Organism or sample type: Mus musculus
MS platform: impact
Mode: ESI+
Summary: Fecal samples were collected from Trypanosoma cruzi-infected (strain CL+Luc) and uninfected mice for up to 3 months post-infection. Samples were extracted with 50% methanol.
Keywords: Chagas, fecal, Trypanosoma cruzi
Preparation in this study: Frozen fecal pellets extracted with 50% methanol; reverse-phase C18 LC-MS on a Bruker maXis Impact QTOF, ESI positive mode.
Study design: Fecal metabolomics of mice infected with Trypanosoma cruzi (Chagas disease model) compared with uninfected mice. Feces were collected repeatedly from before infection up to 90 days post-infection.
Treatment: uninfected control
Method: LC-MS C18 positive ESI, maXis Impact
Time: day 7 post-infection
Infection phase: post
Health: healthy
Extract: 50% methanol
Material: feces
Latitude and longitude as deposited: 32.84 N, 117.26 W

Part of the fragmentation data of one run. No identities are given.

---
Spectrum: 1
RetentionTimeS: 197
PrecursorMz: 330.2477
x: [70.0699,72.0854,84.0496,84.0846,86.1004,91.0592,93.0728,105.0708,107.0514,110.0746,120.0844,121.0694,124.0805,128.1098,129.1052,130.0678,132.1062,136.0786,143.0697,146.0991,155.1219,159.0937,160.0927,162.0559,162.1121,171.1524,173.1308,185.1685,201.1242,202.0507,217.9992,225.0932,231.1746,271.1996,272.2054,328.2235]
rel: [0.09,0.26,0.08,0.15,0.50,0.05,0.05,0.07,0.07,0.23,0.13,0.11,0.05,0.16,0.05,0.16,0.06,0.13,0.04,0.05,0.07,0.09,0.10,0.08,0.06,0.23,1.00,0.05,0.06,0.05,0.04,0.15,0.06,0.05,0.05,0.06]

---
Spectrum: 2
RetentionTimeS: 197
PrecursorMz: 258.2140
x: [81.0735,95.0891,222.1876,223.1915,240.1981,241.2006]
rel: [0.04,0.06,0.35,0.05,1.00,0.09]

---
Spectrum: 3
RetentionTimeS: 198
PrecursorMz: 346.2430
x: [74.0630,86.1003,101.0743,103.0597,107.0519,110.0751,116.0741,120.0826,121.0688,130.0693,130.0879,132.0839,132.1050,136.0789,137.0621,142.1266,143.1207,147.1169,156.0813,157.1044,159.0945,168.0710,169.1387,175.1213,183.0678,185.0763,187.1472,188.1498,189.0842,189.1243,201.1236,215.1408,230.1405,273.1204,344.1775,344.1974]
rel: [0.08,0.41,0.19,0.05,0.06,0.17,0.04,0.18,0.06,0.05,0.10,0.06,0.05,0.07,0.05,0.15,0.09,0.06,0.06,0.05,0.07,0.06,0.06,0.06,0.04,0.07,1.00,0.05,0.05,0.04,0.10,0.05,0.07,0.05,0.06,0.08]

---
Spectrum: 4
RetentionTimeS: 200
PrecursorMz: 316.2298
x: [84.0844,86.1004,103.0577,107.0518,109.1049,110.0736,112.1152,115.0581,120.0846,128.0746,130.0692,130.0897,132.0841,135.0829,137.0638,144.0847,146.0631,147.1162,149.0654,156.0850,157.0807,157.1025,157.1371,158.1186,159.0939,168.0843,170.0617,175.1215,178.1360,188.0730,195.0903,205.1003,223.1538,225.1064,249.0984,251.1571]
rel: [0.21,1.00,0.10,0.09,0.17,0.50,0.10,0.07,0.22,0.09,0.13,0.13,0.12,0.07,0.06,0.06,0.25,0.07,0.07,0.22,0.08,0.07,0.46,0.10,0.27,0.06,0.18,0.10,0.06,0.35,0.07,0.09,0.07,0.10,0.07,0.06]

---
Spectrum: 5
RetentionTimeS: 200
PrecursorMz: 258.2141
x: [81.0741,84.0848,86.1012,95.0879,105.0740,107.0890,110.0760,112.1160,120.0833,121.0669,123.0820,140.1103,149.1002,155.1208,177.1289,222.1874,225.0904,240.1986,241.2000,251.0755]
rel: [0.08,0.09,0.03,0.06,0.05,0.06,0.05,0.04,0.10,0.03,0.04,0.03,0.04,0.08,0.05,0.32,0.06,1.00,0.10,0.07]

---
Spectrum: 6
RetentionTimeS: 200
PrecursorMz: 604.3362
x: [86.1004,150.0941,162.0939,180.1041,198.1139,206.1199,207.1236,216.1262,220.1359,234.1337,275.1773,276.1810,277.1926,366.2189,367.2137,371.1961,372.2285,384.2289,385.2298,402.2410,423.2294,425.2442,442.2704,443.2718,508.2838,520.2812,521.2832,522.2861,532.2806,533.2838,550.2914,551.2947,568.3022,569.3043,586.3110,587.3138]
rel: [0.05,0.36,0.14,0.34,0.14,0.87,0.14,0.17,0.05,0.10,0.48,0.09,0.16,0.18,0.07,0.05,0.08,0.25,0.07,0.09,0.06,0.15,0.18,0.06,0.06,1.00,0.37,0.06,0.25,0.11,0.82,0.31,0.23,0.06,0.26,0.09]

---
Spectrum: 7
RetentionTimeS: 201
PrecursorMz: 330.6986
x: [70.0683,72.0862,84.0848,86.1003,110.0747,120.0843,123.0475,129.1055,130.0690,130.0891,132.0842,132.1048,143.0490,147.0846,147.1164,155.1250,158.0876,159.0953,169.0791,170.0613,173.1297,187.0884,201.1254,219.1349,220.1400,225.1006,239.0823,241.1358,242.0606,246.1852,256.1132,258.1617,274.1205,275.1255,302.1138,303.1200]
rel: [0.11,0.15,0.28,1.00,0.26,0.17,0.22,0.32,0.41,0.31,0.53,0.20,0.56,0.09,0.51,0.10,0.21,0.83,0.15,0.22,0.47,0.41,0.14,0.26,0.09,0.12,0.09,0.09,0.09,0.30,0.10,0.12,0.88,0.19,0.22,0.08]

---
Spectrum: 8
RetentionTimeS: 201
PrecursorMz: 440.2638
x: [72.0855,107.0526,149.0627,205.1359,206.1200,207.1232,220.1358,223.1464,276.2090,277.1935,294.2195,425.2449]
rel: [0.04,0.09,0.03,0.18,1.00,0.10,0.08,0.05,0.15,0.19,0.15,0.12]

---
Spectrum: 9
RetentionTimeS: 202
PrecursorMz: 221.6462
x: [72.0852,105.0481,107.0525,108.0558,121.0682,144.0475,162.0580,206.1202]
rel: [0.03,0.03,1.00,0.08,0.04,0.04,0.19,0.20]

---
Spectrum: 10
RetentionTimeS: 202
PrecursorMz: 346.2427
x: [74.0644,84.0853,86.1003,101.0747,132.1052,142.1252,143.1233,169.1374,187.1467,188.1509,197.1304,215.1419,233.1521,275.1487]
rel: [0.08,0.06,0.50,0.12,0.18,0.23,0.10,0.08,1.00,0.08,0.05,0.12,0.26,0.13]

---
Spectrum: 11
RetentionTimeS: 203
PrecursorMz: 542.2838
x: [86.1004,138.0587,166.0532,166.0887,169.1362,184.0638,187.1462,191.0728,197.1310,200.0939,211.1455,215.1417,218.1047,221.1305,236.1146,251.1410,253.1573,261.1252,265.1565,266.1605,269.1510,279.1353,279.1720,280.1763,293.1511,295.1667,297.1467,313.1767,314.1819,323.1613,331.1881,341.1725,444.2128,458.2298,459.2338,488.2411]
rel: [0.35,0.12,0.14,0.19,0.17,0.22,0.55,0.18,0.14,0.35,0.23,0.15,0.57,0.22,0.34,0.34,0.15,0.12,1.00,0.14,0.26,0.37,0.71,0.14,0.35,0.75,0.18,0.71,0.15,0.22,0.37,0.12,0.12,0.53,0.19,0.19]

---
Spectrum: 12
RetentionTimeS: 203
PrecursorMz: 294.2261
x: [72.0855,84.0855,100.0809,107.0526,120.0841,134.0987,137.0667,149.0614,163.0894,181.0997,192.1046,206.1199,207.1244,276.1611,277.1916]
rel: [0.12,0.06,0.04,0.34,0.05,0.10,0.04,0.08,0.31,0.41,0.04,1.00,0.09,0.03,0.10]

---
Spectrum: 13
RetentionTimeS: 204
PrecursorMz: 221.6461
x: [107.0526,108.0561,116.0530,134.0633,144.0478,148.0425,162.0580,163.0609,206.1201]
rel: [0.58,0.04,0.09,0.12,0.18,0.07,1.00,0.08,0.11]

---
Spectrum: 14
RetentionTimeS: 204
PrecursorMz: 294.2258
x: [72.0851,86.1018,96.0840,100.0802,107.0520,110.0748,120.0832,134.1001,149.0617,159.0930,163.0891,167.0805,181.1001,197.1352,202.1099,206.1200,207.1208,277.1946,278.1747]
rel: [0.08,0.14,0.07,0.05,0.50,0.08,0.15,0.09,0.13,0.05,0.29,0.05,0.60,0.10,0.05,1.00,0.10,0.11,0.05]

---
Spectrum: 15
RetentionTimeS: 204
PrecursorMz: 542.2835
x: [86.1007,120.0837,152.0739,166.0896,169.1368,184.0634,187.1478,199.1473,200.0946,211.1457,212.1314,215.1412,218.1048,221.1314,236.1148,249.1263,251.1410,253.1561,265.1564,269.1511,279.1373,279.1724,280.1743,293.1516,295.1669,296.1703,297.1458,313.1765,314.1802,323.1601,331.1871,341.1730,414.2063,458.2296,459.2315,488.2401]
rel: [0.45,0.17,0.16,0.19,0.27,0.27,0.58,0.16,0.51,0.18,0.15,0.16,0.60,0.29,0.64,0.20,0.26,0.19,1.00,0.31,0.37,0.80,0.19,0.40,0.82,0.17,0.21,0.72,0.15,0.21,0.34,0.18,0.16,0.59,0.16,0.18]

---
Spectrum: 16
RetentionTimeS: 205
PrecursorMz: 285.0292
x: [92.0533,93.0569,108.0479,109.0508,110.0639,120.0591,130.0193,132.0180,156.0146,157.0178]
rel: [0.58,0.03,1.00,0.04,0.11,0.04,0.11,0.03,0.90,0.06]

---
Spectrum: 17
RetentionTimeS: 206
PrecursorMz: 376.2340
x: [70.0706,84.0846,86.1006,87.1031,91.0576,102.0586,103.0572,107.0526,110.0766,116.0740,117.0766,119.0527,120.0841,121.0856,130.0717,130.0907,132.1054,136.0786,137.0808,147.1180,156.0811,187.1100,187.1471,197.1315,215.1036,215.1429,224.1494,233.1671,234.1698,243.1347,260.1970,261.1570,263.1410,315.1705]
rel: [0.06,0.06,0.62,0.04,0.05,0.06,0.03,0.04,0.05,0.47,0.04,0.05,1.00,0.07,0.04,0.06,0.06,0.35,0.05,0.09,0.06,0.10,0.13,0.10,0.06,0.11,0.04,0.24,0.04,0.11,0.03,0.04,0.10,0.06]

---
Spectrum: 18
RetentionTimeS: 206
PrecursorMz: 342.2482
x: [70.0697,72.0859,84.0855,86.1005,87.1043,110.0748,120.0839,132.1055,134.0997,183.1518,185.1677,186.1715,211.1469,213.1594,229.1566,230.1590,245.1897,340.2297]
rel: [0.17,0.27,0.03,1.00,0.05,0.04,0.07,0.08,0.06,0.14,0.58,0.05,0.04,0.08,0.49,0.05,0.12,0.12]

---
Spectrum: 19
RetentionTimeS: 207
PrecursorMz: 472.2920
x: [72.0853,107.0524,112.1153,137.0627,149.0623,179.0731,205.1360,206.1198,207.1230,220.1349,223.1460,235.1461,236.1302,237.1333,250.1457,253.1566,276.2087,277.1935,278.1966,294.2195,306.2190,307.2041,308.2063,324.2296,455.2550,456.2583]
rel: [0.09,0.10,0.04,0.23,0.04,0.05,0.17,1.00,0.15,0.07,0.05,0.18,0.99,0.16,0.07,0.05,0.13,0.19,0.04,0.13,0.15,0.17,0.04,0.12,0.18,0.06]

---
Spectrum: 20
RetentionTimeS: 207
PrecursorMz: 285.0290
x: [92.0533,93.0561,108.0478,109.0504,110.0636,120.0590,130.0197,132.0155,156.0141,157.0171]
rel: [0.67,0.04,1.00,0.04,0.08,0.05,0.10,0.03,0.90,0.05]

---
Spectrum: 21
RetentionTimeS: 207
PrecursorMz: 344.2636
x: [70.0704,72.0852,84.0851,86.1003,87.1047,110.0748,116.0748,120.0849,130.0690,130.0923,132.1040,159.0911,166.0634,183.1521,185.1664,187.1477,213.1615,220.1101,229.1565,230.1608,233.1517,237.1367,245.1867,252.1106,255.0521,298.0737]
rel: [0.23,0.19,0.04,1.00,0.05,0.15,0.03,0.06,0.05,0.04,0.07,0.04,0.04,0.10,0.49,0.11,0.05,0.05,0.69,0.10,0.05,0.11,0.10,0.04,0.03,0.11]

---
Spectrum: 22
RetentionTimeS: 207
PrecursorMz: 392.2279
x: [69.0749,86.0641,86.1000,88.0798,98.0999,99.1030,110.0743,120.0844,123.1212,127.1269,131.0857,132.0830,142.1248,155.1204,159.0930,166.0888,171.1520,172.1519,181.1341,183.1149,199.1462,200.1486,227.1412,319.1750]
rel: [0.04,0.04,0.27,0.10,0.79,0.05,0.03,0.26,0.04,0.04,0.03,0.04,0.05,0.16,0.04,0.11,0.42,0.05,0.06,0.04,1.00,0.09,0.05,0.17]

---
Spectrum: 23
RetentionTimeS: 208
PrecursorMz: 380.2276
x: [74.0647,86.1004,101.0742,120.0842,142.1251,143.1218,166.0888,187.1468,188.1503,215.1425]
rel: [0.03,0.24,0.09,0.07,0.17,0.07,0.06,1.00,0.10,0.04]

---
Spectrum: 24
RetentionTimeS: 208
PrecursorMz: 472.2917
x: [72.0854,107.0529,112.1153,137.0628,149.0632,179.0731,205.1365,206.1201,207.1234,220.1355,223.1465,235.1466,236.1306,237.1340,250.1462,253.1571,276.2095,277.1936,278.1949,294.2194,306.2193,307.2045,308.2073,324.2303,455.2560,456.2585]
rel: [0.11,0.09,0.04,0.23,0.04,0.04,0.16,1.00,0.15,0.06,0.05,0.17,0.93,0.15,0.07,0.05,0.11,0.17,0.04,0.11,0.12,0.15,0.04,0.10,0.15,0.05]

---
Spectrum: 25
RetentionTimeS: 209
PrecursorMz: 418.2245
x: [86.1004,98.0638,120.0849,124.0434,128.0729,130.0683,131.0711,132.0835,132.1050,133.0874,134.0627,135.0944,136.0793,142.0681,143.1201,144.0831,151.0900,159.0947,160.0973,170.0626,171.0663,177.1054,179.0833,180.0684,189.1261,195.0787,221.0946,239.1012,245.1513,257.1125,267.1001,268.1130,286.1229,289.1414,342.1663,374.1954]
rel: [0.11,0.05,0.05,0.05,0.04,0.31,0.06,0.41,0.10,0.04,0.07,0.04,0.05,0.08,0.05,0.05,0.07,1.00,0.15,0.50,0.05,0.15,0.06,0.08,0.06,0.15,0.14,0.05,0.04,0.06,0.05,0.04,0.06,0.17,0.08,0.05]

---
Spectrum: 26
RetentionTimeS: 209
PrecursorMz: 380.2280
x: [74.0650,86.1006,101.0750,110.0748,120.0844,121.0844,142.1257,143.1230,152.1105,159.0965,166.0888,169.1362,187.1469,188.1490,215.1411,221.1290,267.1355,274.1902,275.1968,289.2038,290.2068,336.2161,378.2212]
rel: [0.07,0.39,0.10,0.04,0.24,0.04,0.27,0.06,0.03,0.03,0.30,0.03,1.00,0.10,0.06,0.04,0.15,0.05,0.07,0.12,0.13,0.05,0.06]

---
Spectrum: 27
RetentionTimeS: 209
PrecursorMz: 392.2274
x: [70.0701,84.0863,86.0998,88.0814,98.0992,110.0740,116.0752,120.0839,129.1070,130.0888,132.0836,136.0759,137.0648,146.0656,147.1216,150.0636,155.1211,157.1086,159.0929,166.0892,171.1524,173.1304,175.1236,181.1328,183.1167,199.1461,200.1460,201.1248,207.1142,235.1200,255.1484,263.1151,281.1154,305.2013,319.1740,320.1787]
rel: [0.10,0.13,0.43,0.06,0.37,0.25,0.07,0.50,0.07,0.08,0.07,0.09,0.06,0.07,0.06,0.10,0.20,0.08,0.06,0.26,0.34,0.07,0.06,0.06,0.11,0.68,0.07,0.13,0.08,0.16,0.09,0.13,0.08,0.10,1.00,0.15]

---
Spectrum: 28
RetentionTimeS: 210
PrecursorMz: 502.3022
x: [72.0855,137.0628,179.0733,235.1466,236.1304,237.1338,250.1456,253.1568,306.2202,307.2050,308.2062,324.2303,485.2665,486.2694]
rel: [0.05,0.17,0.04,0.15,1.00,0.17,0.08,0.06,0.16,0.18,0.04,0.14,0.10,0.04]

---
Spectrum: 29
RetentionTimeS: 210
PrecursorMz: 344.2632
x: [70.0697,72.0857,86.1004,87.1038,110.0750,120.0844,129.1062,132.0861,132.1051,156.0792,159.0939,170.0623,183.1520,184.1538,185.1679,186.1705,199.1863,211.1474,213.1637,229.1572,231.1735,245.1872]
rel: [0.21,0.24,1.00,0.04,0.06,0.04,0.05,0.04,0.09,0.05,0.06,0.04,0.23,0.03,0.64,0.06,0.03,0.05,0.11,0.10,0.10,0.13]

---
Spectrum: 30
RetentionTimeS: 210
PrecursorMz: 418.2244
x: [70.0693,86.1000,110.0739,116.0748,120.0844,124.0438,129.1053,130.0674,130.0888,132.0838,132.1055,134.0627,136.0792,142.0689,144.0841,147.1187,159.0947,170.0629,172.0765,177.1049,180.0695,187.1433,189.1250,195.0767,201.1265,207.1144,213.1262,221.0974,239.1045,257.1171,263.1421,289.1377,302.1530,309.0891,344.1125,347.1695]
rel: [0.09,0.36,0.15,0.17,0.32,0.10,0.15,0.27,0.12,0.23,0.16,0.11,0.08,0.08,0.10,0.12,1.00,0.38,0.07,0.21,0.09,0.08,0.08,0.08,0.11,0.09,0.07,0.13,0.08,0.10,0.13,0.07,0.09,0.07,0.09,0.07]
